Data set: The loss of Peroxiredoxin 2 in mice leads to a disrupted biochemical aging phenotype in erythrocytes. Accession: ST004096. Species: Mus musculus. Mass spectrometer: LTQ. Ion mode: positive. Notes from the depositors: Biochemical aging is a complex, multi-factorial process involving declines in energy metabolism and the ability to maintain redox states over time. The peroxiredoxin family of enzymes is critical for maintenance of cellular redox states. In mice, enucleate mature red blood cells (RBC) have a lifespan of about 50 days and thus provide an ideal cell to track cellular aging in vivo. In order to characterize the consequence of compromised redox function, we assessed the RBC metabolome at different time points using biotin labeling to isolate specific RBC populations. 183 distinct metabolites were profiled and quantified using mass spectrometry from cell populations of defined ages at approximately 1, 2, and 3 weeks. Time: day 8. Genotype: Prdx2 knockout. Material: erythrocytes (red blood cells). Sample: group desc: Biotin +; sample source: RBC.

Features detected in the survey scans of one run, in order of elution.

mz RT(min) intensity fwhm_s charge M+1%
495.7 4.76 2.2e4 2 - -
375.4 4.76 1.9e4 2 - -
453.3 4.76 1.6e4 3 - -
510.2 4.76 1.3e4 3 - -
447.3 4.76 1.3e4 9 - -
319.3 4.76 1.2e4 4 - -
434.3 4.76 1.2e4 8 - -
429.2 4.76 1.1e4 9 - -
476.3 4.76 9.8e3 2 - -
467.7 4.76 9.8e3 4 - -
625.9 4.77 8.0e4 2 - -
529.2 4.77 7.0e4 3 - -
536.7 4.77 6.8e4 2 - -
794.5 4.77 5.2e4 2 - -
624.3 4.77 4.8e4 2 1 28
637.5 4.77 2.4e4 3 - -
523.0 4.77 2.4e4 2 - -
510.7 4.77 2.2e4 3 - -
398.2 4.77 1.5e4 2 - -
806.7 4.78 6.8e4 2 - -
642.4 4.78 5.8e4 2 - -
633.4 4.78 5.7e4 1 - -
307.2 4.78 4.1e4 3 - -
788.9 4.78 4.0e4 2 - -
780.5 4.78 3.5e4 1 - -
193.2 4.78 3.3e4 3 - -
644.3 4.78 3.2e4 4 - -
406.2 4.78 1.7e4 7 - -
188.1 4.78 8.2e4 2 - -
817.9 4.78 5.9e4 3 - -
546.8 4.78 5.2e4 2 - -
552.0 4.78 4.6e4 2 - -
798.0 4.78 4.3e4 1 1 26
802.3 4.78 2.8e4 3 - -
118.2 4.78 2.4e4 7 - -
532.1 4.78 2.0e4 2 - -
328.2 4.78 1.6e4 5 - -
530.7 4.78 1.6e4 6 - -
369.3 4.78 1.2e4 4 - -
827.2 4.79 8.5e4 3 - -
826.2 4.79 7.8e4 2 - -
659.9 4.79 6.9e4 4 - -
552.6 4.79 5.6e4 2 - -
548.4 4.79 5.3e4 3 - -
813.4 4.79 5.2e4 3 - -
554.0 4.79 4.5e4 2 - -
820.3 4.79 3.3e4 3 - -
660.5 4.80 6.5e4 2 - -
680.3 4.80 5.6e4 1 - -
835.2 4.80 5.4e4 2 - -
829.0 4.80 5.3e4 2 - -
563.3 4.80 5.0e4 2 - -
159.2 4.80 3.0e4 66 - -
333.2 4.80 2.0e4 4 - -
819.6 4.80 1.7e4 2 - -
850.9 4.80 6.5e4 2 - -
571.0 4.80 6.5e4 3 - -
844.2 4.80 6.1e4 2 1 18
272.1 4.80 5.4e4 2 - -
266.2 4.80 4.5e4 2 - -
842.1 4.80 2.9e4 2 1 42
846.7 4.80 2.2e4 3 - -
303.2 4.80 1.8e4 7 - -
706.9 4.81 6.6e4 2 - -
857.5 4.81 5.3e4 2 - -
567.6 4.81 5.3e4 2 - -
312.5 4.81 1.9e4 2 - -
494.5 4.81 1.5e4 3 - -
585.1 4.82 7.6e4 2 - -
864.3 4.82 3.0e4 2 - -
900.3 4.82 1.3e4 2 - -
403.4 4.82 1.3e4 4 - -
903.3 4.82 8.4e4 3 - -
448.1 4.82 8.1e4 3 1 35
893.8 4.82 6.7e4 2 - -
894.8 4.82 6.2e4 2 - -
886.2 4.82 4.7e4 2 - -
255.3 4.82 4.0e4 5 - -
238.1 4.82 2.2e4 2 - -
367.4 4.82 1.3e4 4 - -
368.4 4.82 1.2e4 3 - -
361.3 4.82 9.5e3 5 - -
738.1 4.83 6.6e4 2 - -
926.5 4.83 5.9e4 1 - -
733.2 4.83 4.7e4 2 - -
519.5 4.83 2.1e4 3 - -
423.2 4.83 1.8e4 3 - -
411.3 4.84 8.6e4 13 - -
642.2 4.84 7.6e4 2 - -
733.7 4.84 6.8e4 2 - -
731.3 4.84 5.5e4 3 - -
621.8 4.84 5.3e4 3 - -
747.4 4.84 4.2e4 2 - -
949.3 4.84 3.0e4 2 - -
524.8 4.84 2.8e4 2 - -
520.3 4.84 1.5e4 5 - -
751.3 4.84 8.4e4 2 - -
775.6 4.84 7.6e4 2 - -
749.2 4.84 7.6e4 4 - -
756.6 4.84 6.9e4 2 - -
